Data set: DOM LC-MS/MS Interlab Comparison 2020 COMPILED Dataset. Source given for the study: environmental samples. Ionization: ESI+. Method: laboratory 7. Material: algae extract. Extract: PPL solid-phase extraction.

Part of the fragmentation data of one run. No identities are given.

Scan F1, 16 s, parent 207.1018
msms = [(105.0702, 295), (119.0858, 513), (123.0807, 272), (133.1012, 406), (147.0806, 510), (147.1170, 438), (161.0963, 419), (165.0912, 270), (189.0911, 275), (207.1005, 999)]

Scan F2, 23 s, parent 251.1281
msms = [(81.0705, 277), (95.0858, 331), (107.0860, 308), (163.1120, 326), (177.0908, 289), (191.0700, 462), (191.1067, 525), (205.1226, 355), (232.9269, 317), (251.1255, 999)]

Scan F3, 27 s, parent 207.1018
msms = [(105.0703, 267), (109.0653, 298), (119.0858, 484), (133.1013, 392), (147.0807, 480), (147.1169, 350), (161.0963, 414), (165.0910, 247), (189.0911, 320), (207.1003, 999)]

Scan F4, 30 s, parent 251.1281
msms = [(81.0705, 348), (95.0858, 402), (107.0859, 321), (149.0961, 301), (163.0752, 341), (173.0966, 304), (191.0698, 357), (191.1067, 412), (233.1157, 327), (251.1248, 999)]

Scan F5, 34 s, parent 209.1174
msms = [(93.0704, 669), (95.0860, 444), (107.0858, 667), (121.0651, 632), (121.1015, 643), (135.0806, 587), (149.0599, 722), (149.0964, 853), (163.1118, 497), (209.1152, 999)]

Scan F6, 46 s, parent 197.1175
msms = [(95.0860, 269), (107.0859, 412), (123.0807, 256), (133.1013, 432), (135.1170, 511), (137.0599, 353), (137.0962, 357), (161.0962, 332), (179.1067, 999), (197.1162, 870)]

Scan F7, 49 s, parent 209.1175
msms = [(93.0704, 618), (107.0860, 723), (121.0651, 673), (121.1014, 684), (135.0806, 807), (149.0601, 730), (149.0962, 952), (163.1121, 592), (191.1065, 518), (209.1140, 999)]

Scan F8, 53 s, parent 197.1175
msms = [(95.0859, 266), (107.0859, 383), (123.0806, 245), (133.1013, 393), (135.1169, 472), (137.0599, 349), (137.0962, 313), (161.0961, 294), (179.1067, 999), (197.1159, 733)]

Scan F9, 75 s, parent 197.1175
msms = [(95.0860, 271), (107.0859, 454), (123.0807, 249), (133.1014, 393), (135.1171, 455), (137.0600, 327), (137.0963, 349), (161.0963, 313), (179.1066, 999), (197.1154, 784)]

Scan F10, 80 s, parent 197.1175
msms = [(95.0860, 233), (107.0859, 387), (123.0807, 250), (133.1014, 447), (135.1170, 513), (137.0599, 290), (137.0963, 293), (161.0962, 310), (179.1066, 999), (197.1157, 843)]

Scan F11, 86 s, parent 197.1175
msms = [(107.0859, 373), (119.0858, 223), (123.0807, 231), (133.1014, 432), (135.1170, 502), (137.0599, 320), (137.0963, 300), (161.0963, 299), (179.1066, 999), (197.1156, 714)]

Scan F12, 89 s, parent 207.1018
msms = [(81.0705, 362), (105.0702, 385), (119.0859, 622), (133.1014, 374), (147.0807, 653), (147.1170, 562), (161.0963, 517), (189.0904, 368), (189.1276, 351), (207.0982, 999)]

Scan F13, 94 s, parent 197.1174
msms = [(107.0859, 391), (119.0858, 228), (123.0807, 235), (133.1013, 425), (135.1170, 481), (137.0599, 316), (137.0962, 327), (161.0962, 305), (179.1065, 999), (197.1156, 741)]

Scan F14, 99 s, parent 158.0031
msms = [(70.0658, 28), (78.9976, 22), (97.0081, 256), (98.0606, 33), (106.9923, 122), (111.9688, 40), (112.0762, 31), (125.0028, 999), (129.9791, 62)]

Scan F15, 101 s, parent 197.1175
msms = [(95.0860, 220), (107.0859, 395), (123.0807, 231), (133.1014, 413), (135.1170, 460), (137.0599, 294), (137.0962, 317), (161.0962, 292), (179.1067, 999), (197.1158, 734)]

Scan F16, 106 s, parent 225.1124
msms = [(81.0705, 538), (95.0860, 691), (109.0651, 416), (109.1016, 691), (119.0858, 549), (123.0808, 524), (165.0546, 531), (165.0912, 976), (179.1057, 419), (225.1113, 999)]

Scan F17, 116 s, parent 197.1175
msms = [(107.0859, 383), (109.0651, 209), (119.0859, 230), (133.1014, 402), (135.1171, 450), (137.0599, 304), (137.0963, 310), (161.0963, 307), (179.1067, 999), (197.1161, 804)]

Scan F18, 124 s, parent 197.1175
msms = [(107.0859, 378), (119.0858, 210), (123.0807, 230), (133.1015, 417), (135.1171, 497), (137.0600, 287), (137.0962, 280), (161.0963, 276), (179.1068, 999), (197.1157, 762)]

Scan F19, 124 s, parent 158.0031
msms = [(78.9976, 24), (97.0081, 262), (98.0605, 40), (106.9924, 130), (111.9688, 27), (112.0762, 36), (125.0028, 999), (129.9791, 38), (148.0187, 27)]

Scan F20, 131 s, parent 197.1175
msms = [(107.0859, 393), (109.1015, 202), (123.0808, 228), (133.1014, 448), (135.1170, 495), (137.0599, 307), (137.0962, 294), (161.0962, 324), (179.1066, 999), (197.1153, 747)]

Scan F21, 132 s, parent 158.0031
msms = [(78.9975, 26), (97.0081, 261), (98.0606, 26), (106.9923, 124), (111.9687, 31), (112.0763, 23), (125.0028, 999), (129.9792, 39), (148.0186, 24)]

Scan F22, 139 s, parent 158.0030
msms = [(78.9975, 25), (95.0860, 23), (97.0080, 263), (98.0605, 27), (106.9923, 134), (111.9686, 20), (112.0762, 23), (125.0027, 999), (129.9790, 36), (148.0185, 28)]

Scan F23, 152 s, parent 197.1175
msms = [(107.0859, 394), (109.0652, 193), (123.0806, 201), (133.1014, 420), (135.1170, 463), (137.0599, 229), (137.0962, 257), (161.0962, 288), (179.1066, 999), (197.1155, 744)]

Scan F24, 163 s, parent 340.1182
msms = [(158.0125, 129), (204.0182, 275), (222.0286, 115), (271.0960, 124), (272.0807, 108), (289.1067, 119), (299.0912, 198), (300.0759, 84), (317.1021, 999), (335.1118, 84)]

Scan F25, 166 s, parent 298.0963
msms = [(84.9600, 58), (163.0280, 87), (203.0592, 50), (211.0641, 65), (229.0750, 300), (247.0854, 367), (257.0693, 137), (265.0955, 67), (275.0802, 999), (293.0909, 219)]

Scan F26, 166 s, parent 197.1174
msms = [(107.0859, 425), (113.0349, 369), (123.0807, 202), (133.1014, 379), (135.1170, 487), (137.0600, 238), (137.0962, 273), (161.0963, 291), (179.1067, 999), (197.1158, 733)]

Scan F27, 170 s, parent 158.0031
msms = [(78.9975, 23), (97.0081, 271), (98.0605, 36), (106.9923, 134), (125.0028, 999), (129.9790, 20), (148.0186, 35)]

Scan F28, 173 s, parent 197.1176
msms = [(107.0859, 399), (109.0652, 192), (123.0807, 204), (133.1014, 435), (135.1170, 475), (137.0600, 265), (137.0965, 285), (161.0963, 304), (179.1068, 999), (197.1160, 811)]

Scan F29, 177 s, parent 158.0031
msms = [(78.9975, 28), (95.0859, 22), (97.0081, 275), (98.0605, 30), (106.9923, 125), (125.0028, 999), (129.9791, 24), (134.9725, 21), (148.0187, 40)]

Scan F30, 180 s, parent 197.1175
msms = [(107.0860, 386), (119.0859, 188), (123.0808, 192), (133.1014, 436), (135.1171, 474), (137.0599, 260), (137.0963, 268), (161.0962, 306), (179.1066, 999), (197.1161, 850)]

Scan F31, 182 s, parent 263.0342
msms = [(212.0229, 32), (214.0392, 24), (222.0058, 27), (230.0338, 138), (232.0496, 82), (240.0180, 448), (248.0443, 46), (250.0603, 26), (258.0287, 999), (263.0337, 22)]

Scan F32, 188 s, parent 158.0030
msms = [(78.9975, 23), (84.0450, 33), (97.0081, 254), (98.0605, 48), (106.9923, 120), (116.0710, 21), (125.0028, 999), (148.0187, 38)]

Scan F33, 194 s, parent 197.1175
msms = [(107.0859, 371), (119.0858, 184), (123.0807, 178), (133.1013, 403), (135.1170, 433), (137.0599, 229), (137.0964, 268), (161.0963, 313), (179.1066, 999), (197.1160, 760)]

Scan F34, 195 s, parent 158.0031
msms = [(78.9975, 25), (97.0080, 269), (98.0605, 24), (106.9923, 131), (125.0027, 999), (129.9791, 20), (134.9722, 22), (148.0186, 39)]

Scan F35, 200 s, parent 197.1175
msms = [(95.0860, 188), (107.0860, 411), (109.0652, 187), (133.1014, 394), (135.1170, 460), (137.0600, 236), (137.0964, 272), (161.0963, 283), (179.1064, 999), (197.1162, 855)]

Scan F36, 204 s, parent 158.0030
msms = [(78.9975, 25), (97.0080, 276), (98.0606, 21), (106.9923, 131), (125.0027, 999), (134.9723, 20), (148.0186, 52)]

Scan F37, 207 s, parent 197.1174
msms = [(107.0859, 361), (123.0801, 174), (133.1013, 427), (135.1170, 471), (137.0599, 239), (137.0963, 259), (161.0963, 305), (179.1067, 999), (179.1546, 195), (197.1161, 804)]

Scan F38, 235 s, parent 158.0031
msms = [(78.9975, 21), (97.0081, 279), (98.0605, 29), (106.9923, 129), (125.0027, 999), (134.9725, 24), (148.0186, 60)]

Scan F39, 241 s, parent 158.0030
msms = [(78.9975, 24), (97.0080, 283), (98.0605, 21), (106.9923, 124), (125.0027, 999), (134.9724, 22), (148.0186, 60)]

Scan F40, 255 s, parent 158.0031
msms = [(78.9976, 23), (97.0080, 267), (106.9923, 140), (125.0027, 999), (134.9725, 22), (148.0186, 66)]

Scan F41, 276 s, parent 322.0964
msms = [(84.9602, 258), (102.9707, 55), (227.0954, 112), (253.0750, 56), (271.0851, 176), (281.0694, 296), (289.0957, 55), (299.0803, 999), (317.0910, 335), (322.0958, 80)]

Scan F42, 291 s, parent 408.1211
msms = [(69.0708, 27), (86.0970, 999), (120.0806, 33), (166.0859, 46), (243.1346, 103), (279.1714, 101), (408.1190, 250)]

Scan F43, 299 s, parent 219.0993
msms = [(131.0858, 151), (145.1010, 143), (149.0598, 162), (159.0804, 166), (159.1170, 177), (173.0963, 186), (191.1063, 133), (201.0906, 152), (213.9856, 175), (219.0970, 999)]

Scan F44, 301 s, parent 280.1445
msms = [(58.0659, 297), (125.0958, 20), (189.1116, 19), (195.0917, 179), (234.1331, 19), (248.0919, 20), (257.0689, 22), (262.1448, 33), (262.1782, 38), (280.1451, 999)]

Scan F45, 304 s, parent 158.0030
msms = [(78.9975, 24), (97.0080, 266), (106.9923, 130), (125.0027, 999), (134.9725, 22), (148.0186, 81)]

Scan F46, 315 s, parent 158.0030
msms = [(78.9976, 25), (97.0080, 263), (106.9923, 131), (120.0238, 22), (125.0027, 999), (134.9724, 26), (148.0185, 80)]

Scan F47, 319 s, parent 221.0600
msms = [(56.9656, 171), (90.9772, 29), (157.0170, 76), (161.0963, 28), (174.9863, 50), (175.0279, 999), (193.0385, 979), (198.0014, 27), (198.0439, 118), (216.0543, 68)]

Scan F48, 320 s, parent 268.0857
msms = [(171.0336, 31), (189.0436, 60), (208.1338, 23), (209.0482, 38), (210.1205, 48), (227.0590, 379), (244.9566, 36), (245.0697, 999), (263.0802, 867), (268.0870, 69)]

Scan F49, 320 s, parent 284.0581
msms = [(187.0054, 60), (218.1905, 202), (225.0211, 65), (240.1723, 966), (243.0310, 46), (260.9334, 176), (261.0421, 999), (278.9438, 91), (279.0531, 89), (284.0595, 96)]

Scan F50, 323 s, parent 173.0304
msms = [(90.9037, 63), (99.0037, 88), (122.0195, 520), (131.9299, 22), (132.0035, 37), (145.0354, 35), (149.9405, 204), (150.0142, 999), (167.9511, 74), (173.0303, 80)]

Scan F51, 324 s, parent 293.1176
msms = [(109.0641, 25), (109.1003, 32), (149.0224, 29), (187.1111, 30), (202.0862, 30), (211.0626, 34), (229.0747, 643), (247.0853, 999), (252.0906, 81), (270.1012, 62)]

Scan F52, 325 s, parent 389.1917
msms = [(109.1013, 32), (217.0813, 999), (235.0924, 131), (333.1642, 865), (351.1759, 59), (369.1854, 360), (371.1668, 25)]

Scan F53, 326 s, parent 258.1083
msms = [(95.0862, 22), (199.0717, 24), (215.0862, 33), (217.0816, 270), (235.0922, 999), (240.0974, 20), (258.1083, 131)]

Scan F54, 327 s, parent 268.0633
msms = [(142.9792, 64), (160.9897, 106), (227.0367, 217), (244.9569, 33), (245.0472, 999), (250.0526, 65), (263.0576, 277), (263.0806, 23), (268.0628, 165)]

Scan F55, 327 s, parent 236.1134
msms = [(84.9602, 145), (102.9707, 32), (204.1386, 30), (212.9461, 39), (213.0972, 252), (218.1170, 26), (218.1538, 24), (230.9572, 171), (231.1079, 999), (236.1126, 43)]

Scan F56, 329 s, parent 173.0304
msms = [(90.9037, 56), (99.0037, 85), (122.0195, 510), (132.0036, 44), (145.0355, 40), (145.1014, 23), (149.9407, 193), (150.0143, 999), (167.9512, 76), (173.0303, 77)]

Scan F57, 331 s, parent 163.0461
msms = [(93.0704, 35), (107.0859, 51), (116.9665, 54), (122.0194, 47), (135.0808, 41), (138.0343, 61), (139.9824, 154), (140.0299, 999), (145.1014, 37), (163.0463, 637)]

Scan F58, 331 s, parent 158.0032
msms = [(78.9975, 21), (97.0081, 267), (106.9924, 127), (125.0028, 999), (134.9724, 21), (148.0187, 93)]

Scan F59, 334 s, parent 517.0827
msms = [(201.0063, 88), (217.0750, 110), (219.0172, 74), (255.0898, 69), (264.9692, 112), (273.1007, 86), (282.9795, 252), (300.9911, 209), (481.1057, 999), (517.0833, 263)]

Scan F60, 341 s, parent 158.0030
msms = [(78.9975, 24), (97.0080, 268), (106.9923, 136), (120.0238, 23), (125.0027, 999), (134.9723, 22), (148.0186, 96)]

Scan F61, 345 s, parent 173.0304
msms = [(90.9037, 57), (99.0037, 80), (122.0195, 490), (132.0037, 40), (145.0353, 41), (145.1013, 23), (149.9406, 215), (150.0143, 999), (167.9511, 89), (173.0304, 84)]

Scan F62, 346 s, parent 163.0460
msms = [(93.0703, 39), (107.0859, 53), (116.9664, 45), (122.0192, 51), (135.0808, 38), (138.0343, 59), (139.9823, 132), (140.0298, 999), (145.1012, 35), (163.0461, 650)]

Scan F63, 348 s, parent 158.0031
msms = [(78.9975, 23), (97.0080, 282), (106.9923, 129), (120.0238, 20), (125.0027, 999), (134.9725, 22), (148.0186, 97)]

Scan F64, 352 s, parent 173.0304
msms = [(90.9037, 64), (99.0037, 85), (122.0195, 498), (131.9299, 25), (132.0036, 41), (145.0354, 40), (149.9406, 213), (150.0143, 999), (167.9510, 84), (173.0303, 86)]

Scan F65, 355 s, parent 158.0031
msms = [(78.9974, 26), (97.0081, 271), (106.9923, 132), (120.0240, 24), (125.0028, 999), (130.0082, 20), (134.9725, 23), (148.0186, 103)]

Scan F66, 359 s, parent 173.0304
msms = [(90.9037, 65), (99.0037, 79), (122.0195, 505), (131.9299, 23), (132.0036, 34), (145.0354, 39), (149.9406, 224), (150.0143, 999), (167.9510, 94), (173.0302, 90)]

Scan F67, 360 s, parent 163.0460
msms = [(107.0859, 56), (116.9665, 48), (121.1015, 42), (122.0193, 50), (135.0806, 43), (138.0343, 57), (139.9823, 127), (140.0299, 999), (145.1013, 48), (163.0463, 652)]

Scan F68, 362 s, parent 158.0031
msms = [(78.9976, 26), (97.0080, 278), (106.9923, 131), (120.0239, 21), (125.0027, 999), (130.0081, 20), (134.9724, 25), (148.0186, 102)]

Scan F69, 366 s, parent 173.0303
msms = [(90.9037, 64), (99.0036, 80), (122.0194, 501), (131.9297, 27), (132.0035, 42), (145.0353, 41), (149.9405, 218), (150.0142, 999), (167.9510, 96), (173.0302, 94)]

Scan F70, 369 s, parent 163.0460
msms = [(107.0859, 56), (116.9665, 50), (121.1014, 39), (122.0192, 50), (135.0806, 45), (138.0342, 62), (139.9823, 127), (140.0299, 999), (145.1012, 43), (163.0462, 659)]

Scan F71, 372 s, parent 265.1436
msms = [(85.0653, 205), (93.0704, 244), (99.0445, 283), (187.1118, 228), (191.0703, 931), (205.1224, 292), (218.9837, 251), (229.1223, 273), (247.1328, 642), (265.1425, 999)]

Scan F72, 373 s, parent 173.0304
msms = [(90.9037, 62), (99.0037, 84), (122.0195, 490), (132.0035, 39), (145.0354, 41), (149.9406, 202), (150.0143, 999), (150.0617, 47), (167.9510, 72), (173.0303, 104)]

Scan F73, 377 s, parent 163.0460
msms = [(105.0338, 36), (107.0859, 74), (116.9664, 48), (121.1014, 38), (122.0191, 44), (135.0807, 40), (138.0343, 64), (139.9823, 121), (140.0299, 999), (163.0461, 649)]

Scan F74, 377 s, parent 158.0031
msms = [(78.9975, 25), (97.0080, 259), (106.9923, 123), (120.0238, 22), (125.0027, 999), (134.9725, 26), (148.0186, 102)]

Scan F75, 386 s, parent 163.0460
msms = [(105.0339, 29), (107.0859, 43), (116.9664, 37), (122.0192, 47), (135.0806, 38), (138.0343, 56), (139.9823, 114), (140.0299, 999), (145.1014, 27), (163.0461, 664)]

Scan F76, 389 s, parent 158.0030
msms = [(78.9976, 28), (97.0080, 267), (106.9923, 130), (120.0238, 22), (125.0027, 999), (134.9723, 27), (148.0186, 109)]

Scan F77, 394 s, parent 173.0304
msms = [(90.9037, 51), (99.0037, 77), (122.0195, 496), (131.9297, 22), (132.0036, 40), (145.0353, 49), (149.9406, 179), (150.0143, 999), (167.9510, 70), (173.0303, 103)]

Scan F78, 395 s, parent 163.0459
msms = [(93.0703, 28), (107.0859, 52), (116.9665, 40), (122.0193, 46), (135.0806, 32), (138.0343, 63), (139.9823, 109), (140.0299, 999), (145.1012, 40), (163.0463, 692)]

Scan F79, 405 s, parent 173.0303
msms = [(90.9037, 49), (99.0037, 82), (122.0195, 503), (132.0035, 40), (145.0354, 49), (149.9406, 184), (150.0143, 999), (167.9511, 74), (173.0303, 106)]

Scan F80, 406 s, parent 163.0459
msms = [(107.0859, 55), (121.1015, 37), (122.0193, 46), (135.0806, 38), (135.1170, 48), (138.0343, 62), (139.9823, 102), (140.0299, 999), (145.1013, 46), (163.0464, 670)]

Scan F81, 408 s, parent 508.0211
msms = [(58.9612, 999), (99.9875, 325), (117.9979, 567), (136.0083, 466), (141.0141, 66), (159.0241, 68), (438.9712, 41), (443.9776, 31), (461.9893, 180), (485.0035, 41)]

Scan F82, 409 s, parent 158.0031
msms = [(78.9975, 24), (97.0081, 271), (106.9923, 132), (120.0239, 23), (125.0028, 999), (134.9725, 30), (148.0187, 110)]

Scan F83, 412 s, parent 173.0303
msms = [(90.9037, 52), (99.0036, 83), (122.0195, 508), (131.9299, 22), (132.0034, 38), (145.0353, 48), (149.9405, 176), (150.0142, 999), (167.9510, 70), (173.0302, 112)]

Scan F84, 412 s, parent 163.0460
msms = [(107.0859, 53), (116.9664, 35), (122.0193, 50), (135.0807, 32), (135.1170, 36), (138.0342, 59), (139.9823, 94), (140.0299, 999), (145.1012, 41), (163.0465, 693)]

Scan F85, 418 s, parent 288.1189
msms = [(183.1745, 32), (195.0608, 27), (215.0659, 64), (223.0923, 66), (233.0766, 273), (235.0920, 60), (247.0910, 38), (265.1027, 999), (270.1853, 26), (288.1197, 89)]

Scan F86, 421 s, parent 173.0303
msms = [(90.9037, 46), (99.0037, 79), (122.0195, 503), (131.0856, 37), (132.0035, 39), (145.0353, 50), (149.9405, 175), (150.0142, 999), (167.9510, 69), (173.0303, 114)]

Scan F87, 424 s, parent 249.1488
msms = [(109.1015, 222), (111.0444, 460), (137.0962, 417), (139.1120, 215), (175.1483, 154), (189.1275, 194), (203.1068, 295), (203.1429, 170), (231.1377, 245), (249.1474, 999)]

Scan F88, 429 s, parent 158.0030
msms = [(78.9975, 29), (97.0080, 279), (106.9923, 139), (120.0239, 31), (125.0027, 999), (130.0080, 20), (134.9723, 29), (148.0186, 125)]

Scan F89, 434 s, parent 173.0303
msms = [(90.9037, 53), (99.0037, 91), (122.0195, 519), (131.0856, 24), (132.0035, 37), (145.0354, 51), (149.9406, 170), (150.0143, 999), (167.9511, 69), (173.0304, 114)]

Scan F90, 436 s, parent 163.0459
msms = [(105.0339, 47), (107.0859, 46), (116.9665, 30), (121.1015, 33), (122.0192, 49), (135.0807, 32), (138.0342, 65), (139.9824, 84), (140.0299, 999), (163.0462, 700)]

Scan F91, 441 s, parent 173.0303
msms = [(90.9037, 47), (99.0037, 83), (122.0195, 495), (131.0857, 27), (132.0035, 44), (145.0353, 54), (149.9406, 163), (150.0142, 999), (167.9510, 67), (173.0303, 120)]

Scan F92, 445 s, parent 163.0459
msms = [(105.0339, 65), (107.0859, 50), (121.1015, 46), (122.0192, 47), (135.0807, 35), (138.0343, 55), (139.9823, 68), (140.0299, 999), (145.1012, 31), (163.0461, 714)]

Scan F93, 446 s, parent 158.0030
msms = [(78.9975, 25), (97.0080, 285), (106.9923, 132), (120.0238, 30), (125.0027, 999), (130.0081, 23), (134.9725, 36), (148.0186, 129)]

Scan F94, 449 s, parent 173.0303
msms = [(90.9037, 42), (99.0037, 90), (122.0195, 519), (132.0035, 41), (145.0354, 59), (149.9406, 146), (150.0143, 999), (167.9510, 59), (173.0303, 127)]

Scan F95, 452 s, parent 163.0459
msms = [(105.0339, 29), (107.0859, 45), (121.1015, 26), (122.0192, 41), (135.0806, 43), (138.0343, 53), (139.9823, 78), (140.0299, 999), (145.1012, 25), (163.0462, 746)]

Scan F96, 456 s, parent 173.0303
msms = [(90.9037, 49), (99.0037, 85), (122.0195, 499), (131.9299, 22), (132.0034, 40), (145.0354, 52), (149.9406, 152), (150.0143, 999), (167.9510, 54), (173.0303, 117)]

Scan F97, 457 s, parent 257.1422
msms = [(93.0288, 38), (200.0765, 554), (201.0798, 985), (257.1422, 999)]

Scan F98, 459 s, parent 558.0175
msms = [(58.9612, 999), (99.9874, 236), (117.9978, 445), (136.0083, 404), (141.0136, 58), (159.0244, 58), (488.9695, 59), (506.9797, 33), (511.9853, 133), (535.0019, 28)]

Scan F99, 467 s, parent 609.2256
msms = [(201.0070, 100), (264.9693, 163), (282.9794, 270), (291.1632, 53), (300.9898, 239), (309.1737, 350), (327.1841, 55), (365.1981, 69), (591.2149, 999), (609.2227, 723)]

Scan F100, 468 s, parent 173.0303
msms = [(90.9037, 47), (99.0036, 86), (122.0194, 514), (132.0036, 45), (145.0353, 60), (149.9405, 156), (150.0142, 999), (167.9510, 58), (173.0302, 130)]

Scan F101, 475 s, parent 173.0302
msms = [(90.9037, 44), (99.0036, 80), (122.0195, 499), (131.9297, 20), (132.0035, 40), (145.0353, 60), (149.9406, 152), (150.0142, 999), (167.9510, 58), (173.0303, 127)]

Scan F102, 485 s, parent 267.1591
msms = [(85.0290, 92), (95.0496, 131), (103.0394, 411), (107.0860, 59), (109.0651, 72), (147.1171, 58), (165.1276, 999), (193.0863, 232), (249.1487, 457), (267.1580, 505)]

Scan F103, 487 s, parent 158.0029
msms = [(57.0706, 27), (88.0761, 23), (97.0081, 277), (102.0918, 100), (106.9923, 137), (120.0238, 33), (125.0027, 999), (130.0081, 29), (134.9725, 32), (148.0186, 151)]

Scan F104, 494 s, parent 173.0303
msms = [(90.9037, 57), (99.0037, 87), (122.0195, 503), (131.0857, 44), (132.0036, 46), (145.0353, 59), (149.9406, 186), (150.0143, 999), (167.9510, 67), (173.0303, 131)]

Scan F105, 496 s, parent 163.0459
msms = [(93.0703, 39), (107.0859, 93), (121.1015, 49), (122.0194, 43), (135.1169, 44), (138.0343, 63), (139.9822, 58), (140.0299, 999), (145.1013, 32), (163.0461, 717)]

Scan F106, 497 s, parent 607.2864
msms = [(409.2545, 37), (429.1722, 22), (431.1918, 65), (445.2032, 29), (457.2041, 342), (471.2236, 46), (553.2999, 109), (569.2955, 137), (571.3097, 999), (607.2833, 716)]

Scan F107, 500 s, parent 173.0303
msms = [(90.9037, 38), (99.0037, 80), (122.0195, 486), (132.0034, 41), (145.0354, 57), (149.9406, 142), (150.0143, 999), (167.9510, 61), (173.0303, 144)]

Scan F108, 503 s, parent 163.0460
msms = [(93.0703, 34), (107.0858, 65), (121.1013, 38), (122.0191, 47), (135.1169, 37), (138.0341, 61), (139.9823, 51), (140.0298, 999), (145.1011, 39), (163.0460, 736)]

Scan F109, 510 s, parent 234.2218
msms = [(84.9602, 79), (102.9706, 18), (120.9810, 10), (208.9549, 8), (210.9507, 92), (217.1226, 5), (228.9613, 132), (234.2217, 999)]

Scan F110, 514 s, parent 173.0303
msms = [(90.9037, 41), (99.0037, 80), (122.0195, 503), (131.0857, 22), (132.0036, 42), (145.0354, 57), (149.9406, 142), (150.0143, 999), (167.9511, 47), (173.0304, 121)]

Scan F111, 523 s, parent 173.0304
msms = [(90.9037, 43), (99.0037, 88), (122.0195, 506), (132.0035, 43), (145.0354, 67), (145.1013, 28), (149.9406, 148), (150.0143, 999), (167.9511, 50), (173.0303, 146)]

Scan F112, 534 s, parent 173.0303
msms = [(90.9037, 41), (99.0037, 87), (122.0195, 503), (132.0034, 41), (145.0354, 70), (149.9405, 131), (150.0143, 999), (167.9510, 49), (173.0303, 165)]

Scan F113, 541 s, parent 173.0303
msms = [(90.9037, 37), (99.0036, 84), (122.0195, 507), (131.0856, 56), (132.0035, 41), (145.0354, 77), (149.9405, 132), (150.0142, 999), (167.9510, 49), (173.0303, 169)]

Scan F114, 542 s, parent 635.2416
msms = [(201.0072, 44), (264.9688, 87), (282.9794, 110), (300.9897, 82), (335.1888, 157), (353.1998, 434), (371.2106, 92), (376.2160, 64), (409.2275, 50), (635.2407, 999)]

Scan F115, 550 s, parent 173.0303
msms = [(90.9037, 40), (99.0037, 86), (122.0195, 505), (131.0857, 62), (132.0036, 43), (145.0354, 71), (149.9406, 143), (150.0143, 999), (167.9511, 49), (173.0304, 172)]

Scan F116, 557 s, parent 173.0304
msms = [(90.9037, 40), (99.0037, 83), (122.0195, 507), (131.0856, 37), (132.0034, 41), (145.0353, 74), (149.9406, 136), (150.0143, 999), (167.9510, 57), (173.0303, 172)]

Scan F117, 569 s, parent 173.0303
msms = [(90.9037, 35), (99.0037, 81), (122.0195, 514), (131.0858, 57), (132.0036, 43), (145.0354, 80), (149.9406, 118), (150.0143, 999), (167.9511, 42), (173.0303, 184)]

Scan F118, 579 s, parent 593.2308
msms = [(161.0123, 53), (201.0075, 88), (264.9688, 109), (282.9795, 222), (300.9902, 191), (311.1897, 219), (329.2011, 56), (367.2144, 55), (557.3322, 64), (593.2305, 999)]
